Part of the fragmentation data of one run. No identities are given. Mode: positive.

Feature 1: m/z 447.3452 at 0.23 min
ProductMz	99.122	141.041	149.058	166.989	288.062	289.143	307.071	311.898	343.200	362.988	370.671	383.951	384.851	389.249	401.968	425.019	429.031	430.016	431.056
INTENSITY	166	683	43	22	25	1000	355	35	45	26	28	33	44	49	40	38	120	29	602

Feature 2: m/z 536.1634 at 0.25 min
ProductMz	149.045	167.055	221.084	223.063	225.042	239.095	281.051	299.061	326.964	341.016	344.975	359.029	415.036	491.084
INTENSITY	714	193	117	95	75	61	645	1000	36	72	346	130	172	24

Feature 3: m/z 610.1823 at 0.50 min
ProductMz	149.045	167.055	221.084	225.045	239.095	281.051	285.009	299.062	339.034	344.977	355.069	400.985	415.037	418.997	425.325
INTENSITY	166	46	286	21	150	122	324	203	22	41	1000	80	90	53	51

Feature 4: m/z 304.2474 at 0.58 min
ProductMz	113.097	114.078	163.022	164.956	183.057	185.077	190.173	213.093	216.098	216.987	230.924	233.133	242.194	258.806	261.007	263.057	286.277	287.214
INTENSITY	108	79	95	276	79	195	119	64	188	45	118	171	175	88	130	137	659	1000

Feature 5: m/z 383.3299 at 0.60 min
ProductMz	125.094	163.141	165.107	175.155	177.106	187.047	193.184	211.121	227.102	229.165	231.120	242.965	247.160	253.136	259.318	267.295	269.215	269.953	275.112	284.966	298.951	307.315	309.323	320.064	320.757	322.909	323.956	324.812	330.270	337.203	338.871	342.099	348.174	365.227	366.123	368.213
INTENSITY	63	136	84	76	54	110	67	67	77	70	60	80	487	70	58	99	96	66	50	113	88	82	142	107	107	61	89	81	60	134	141	68	53	1000	222	50

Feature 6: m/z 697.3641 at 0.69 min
ProductMz	209.239	305.366	323.254	340.057	421.508	497.687	512.421	518.861	525.776	536.377	548.183	558.006	560.874	561.964	577.665	582.841	599.532	610.403	611.633	613.226	624.609	633.879	634.854	636.943	651.337	652.264	653.093	653.933	660.510	661.227	662.358	674.757	677.333	678.596	679.485	680.389
INTENSITY	115	58	636	492	97	112	206	76	80	47	79	75	74	77	74	60	370	166	328	160	161	139	65	144	158	224	56	87	99	105	132	213	79	90	411	1000

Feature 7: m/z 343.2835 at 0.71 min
ProductMz	99.049	101.088	119.024	187.031	206.945	213.204	224.054	225.030	229.221	229.846	231.218	240.263	243.135	244.270	245.077	255.163	257.939	258.966	267.129	268.255	269.068	270.015	284.041	284.956	297.285	298.258	298.960	299.750	301.922	311.265	325.269	326.125
INTENSITY	26	112	321	70	80	39	41	25	75	33	1000	281	442	33	22	79	26	110	24	39	39	49	21	102	96	109	94	45	30	28	419	241

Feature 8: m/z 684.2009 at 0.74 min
ProductMz	131.119	149.044	197.185	207.978	221.084	225.043	239.094	271.748	281.049	285.011	299.062	341.017	355.069	359.028	405.421	429.088	532.056
INTENSITY	58	284	48	55	279	319	190	51	122	268	146	547	603	1000	50	316	56

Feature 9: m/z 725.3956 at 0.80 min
ProductMz	204.071	333.380	340.001	351.348	425.391	447.347	454.360	466.960	538.921	540.368	558.143	579.584	587.614	592.461	596.530	609.444	617.268	626.452	627.489	632.212	637.631	638.594	639.588	640.748	662.747	663.370	666.473	668.280	679.739	680.543	693.673	696.846	704.102	707.256	708.378	716.516
INTENSITY	106	84	385	1000	94	124	118	117	236	411	87	76	89	210	157	78	88	93	107	88	359	147	569	92	146	79	210	153	114	147	74	243	154	971	710	223

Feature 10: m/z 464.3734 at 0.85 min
ProductMz	161.123	171.190	326.919	352.910	368.043	383.316	401.258	419.340	445.923	447.147	455.863
INTENSITY	20	148	26	28	29	32	76	703	84	1000	34

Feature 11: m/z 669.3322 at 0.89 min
ProductMz	208.026	277.261	295.224	312.346	340.070	341.243	450.960	455.448	465.321	482.434	483.846	484.479	527.026	532.739	534.910	557.240	567.123	569.102	571.600	580.710	583.893	585.200	588.339	590.255	593.041	606.703	608.879	613.628	616.385	624.425	625.603	641.975	646.880	651.056	652.145	655.453
INTENSITY	38	79	850	60	192	97	49	118	76	110	294	492	112	55	66	138	49	157	125	99	282	41	36	48	84	271	91	55	158	166	232	51	42	1000	768	222

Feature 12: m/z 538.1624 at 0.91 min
ProductMz	281.132	282.116	282.974	452.880	453.919	505.158	520.235	521.179	522.115
INTENSITY	109	38	93	24	22	387	94	1000	23

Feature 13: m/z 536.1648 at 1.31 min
ProductMz	149.045	167.055	221.084	223.063	239.096	281.051	299.061	326.966	341.018	344.976	355.069	359.028	415.036
INTENSITY	511	158	82	80	39	623	1000	23	69	233	24	128	344

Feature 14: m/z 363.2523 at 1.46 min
ProductMz	149.083	247.054	265.099	344.878	345.933
INTENSITY	178	1000	222	155	31

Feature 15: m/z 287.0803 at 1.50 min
ProductMz	177.033	216.020	223.021	223.850	224.989	227.129	231.099	241.229	242.167	242.956	259.267	269.245	270.299
INTENSITY	1000	21	24	43	59	31	61	27	52	41	45	178	53

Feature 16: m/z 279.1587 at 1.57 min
ProductMz	109.073	148.963	165.215	167.026	203.830	205.008	224.139	235.102	261.115	262.241
INTENSITY	32	238	21	114	44	1000	30	31	156	47

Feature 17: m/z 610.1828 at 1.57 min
ProductMz	149.045	167.055	221.084	225.043	239.095	281.050	285.009	299.061	344.974	355.069	400.985	415.035	418.995	425.325	551.329
INTENSITY	178	45	283	24	135	123	325	197	44	1000	115	69	73	84	21

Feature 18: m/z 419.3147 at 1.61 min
ProductMz	127.092	149.078	265.181	273.938	275.062	289.218	293.112	328.954	335.064	337.075	356.382	361.223	374.802	383.355	401.022	402.258
INTENSITY	591	113	29	30	1000	24	452	27	29	20	56	25	70	20	131	45

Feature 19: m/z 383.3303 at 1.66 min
ProductMz	83.027	97.097	121.155	135.173	142.018	151.154	159.030	163.179	175.180	211.185	219.074	239.108	247.243	253.145	257.184	269.061	270.101	271.268	279.102	285.083	297.942	298.974	301.012	301.757	318.211	320.880	323.109	327.017	338.066	338.868	341.242	346.840	365.195	365.850	367.210	375.306
INTENSITY	38	52	49	76	71	90	30	48	159	132	56	97	356	85	46	72	86	52	39	132	46	62	47	49	31	103	255	60	116	131	92	90	1000	119	36	55

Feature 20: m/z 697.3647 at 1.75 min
ProductMz	220.812	271.155	305.336	323.285	340.126	354.137	393.074	394.946	412.869	420.674	428.996	508.301	509.247	511.200	512.546	573.634	577.040	594.894	599.355	609.083	612.643	616.359	624.955	634.844	636.092	637.383	638.805	639.517	652.877	655.411	663.187	667.140	677.455	678.544	679.691	680.384
INTENSITY	64	75	176	1000	346	118	96	75	66	76	74	118	102	152	120	140	93	83	648	136	94	72	101	106	174	204	331	113	181	118	77	90	67	140	505	739

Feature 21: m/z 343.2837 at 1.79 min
ProductMz	95.060	101.034	113.118	119.036	137.094	143.185	156.016	185.020	199.095	203.138	213.087	223.008	225.194	230.080	231.164	240.212	243.047	266.986	269.176	279.114	280.222	283.120	285.078	287.272	297.113	298.153	299.033	299.825	300.816	306.913	324.903	326.153
INTENSITY	34	33	146	350	38	101	38	47	63	49	90	71	222	61	1000	649	592	139	81	44	69	119	112	133	192	246	257	76	123	154	372	211

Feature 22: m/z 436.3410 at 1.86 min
ProductMz	98.984	100.988	101.013	107.910	125.999	128.954	129.856	138.919	173.136	175.856	178.840	210.950	212.946	263.725	384.803
INTENSITY	1000	73	53	53	54	151	60	64	58	61	69	321	197	59	56

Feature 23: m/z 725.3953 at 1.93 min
ProductMz	181.040	333.391	340.057	351.281	364.338	466.910	539.704	540.411	555.482	569.626	581.869	582.616	583.516	607.180	617.417	627.709	634.903	637.314	638.364	639.347	641.075	644.569	659.280	662.288	666.704	667.728	671.616	679.886	680.804	681.654	690.615	698.278	702.860	706.961	707.841	708.534
INTENSITY	84	97	207	1000	170	88	230	419	220	140	155	117	147	102	77	565	177	179	239	379	363	109	243	150	176	100	142	239	350	203	113	154	255	339	417	775

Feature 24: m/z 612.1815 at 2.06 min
ProductMz	221.110	223.119	280.984	282.182	283.096	330.271	355.099	356.076	357.033	371.960	373.153	383.189	426.218	427.415	431.070	491.351	492.202	505.092	521.707	527.055	530.812	548.761	554.126	556.404	566.758	567.689	569.110	579.132	580.715	594.194	595.212	603.129
INTENSITY	40	39	50	80	50	25	562	519	1000	66	34	49	46	72	22	31	25	26	23	20	31	36	50	39	36	32	25	80	30	129	166	30

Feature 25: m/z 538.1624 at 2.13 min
ProductMz	281.130	281.995	283.036	475.262	505.100	520.459	521.116
INTENSITY	112	28	118	27	343	193	1000

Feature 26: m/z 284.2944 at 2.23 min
ProductMz	115.123	137.153	138.169	150.198	171.221	199.197	200.088	211.257	224.262	239.182	240.056	242.944	247.183	252.188	266.266	267.262	267.959
INTENSITY	28	30	32	36	52	108	27	58	28	225	55	53	38	123	1000	751	34

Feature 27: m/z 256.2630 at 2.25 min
ProductMz	95.126	100.123	114.123	124.963	138.002	158.178	166.121	172.114	173.173	175.998	185.149	195.174	196.158	197.155	198.078	200.170	210.267	211.210	212.156	213.071	213.913	215.979	219.017	220.260	221.280	238.226	239.236
INTENSITY	63	30	50	66	43	72	44	42	25	62	207	40	38	207	60	83	26	194	43	88	164	217	37	102	235	762	1000

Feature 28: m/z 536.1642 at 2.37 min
ProductMz	149.045	167.055	221.084	223.063	225.043	239.094	281.051	283.032	299.061	326.966	341.017	344.975	359.028	415.036
INTENSITY	611	172	112	94	51	47	651	20	1000	33	93	242	143	373

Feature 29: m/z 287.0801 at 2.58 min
ProductMz	175.113	176.987	204.939	221.220	223.054	224.798	229.058	241.955	242.914	269.140
INTENSITY	37	1000	22	30	56	38	28	32	32	122

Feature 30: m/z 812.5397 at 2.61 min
ProductMz	208.057	381.416	454.248	506.018	543.291	599.448	605.681	627.498	655.706	656.600	671.482	714.728	725.643	726.559	731.303	740.207	776.573	794.575	795.206
INTENSITY	875	50	131	83	59	74	801	1000	46	215	88	309	588	170	39	39	73	244	322

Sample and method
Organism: Mus musculus
Instrument: LTQ Orbitrap Velos
Preparation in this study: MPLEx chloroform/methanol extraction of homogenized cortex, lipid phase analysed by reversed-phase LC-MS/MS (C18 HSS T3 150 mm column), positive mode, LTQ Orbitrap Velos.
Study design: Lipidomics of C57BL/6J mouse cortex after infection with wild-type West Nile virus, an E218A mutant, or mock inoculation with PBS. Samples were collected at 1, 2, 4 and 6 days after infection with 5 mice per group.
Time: 1 days
Treatment: mock (PBS)
Extract: MPLEx chloroform/methanol, lipid phase
Method: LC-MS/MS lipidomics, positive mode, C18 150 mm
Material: brain cortex
Strain: C57BL/6J
Study: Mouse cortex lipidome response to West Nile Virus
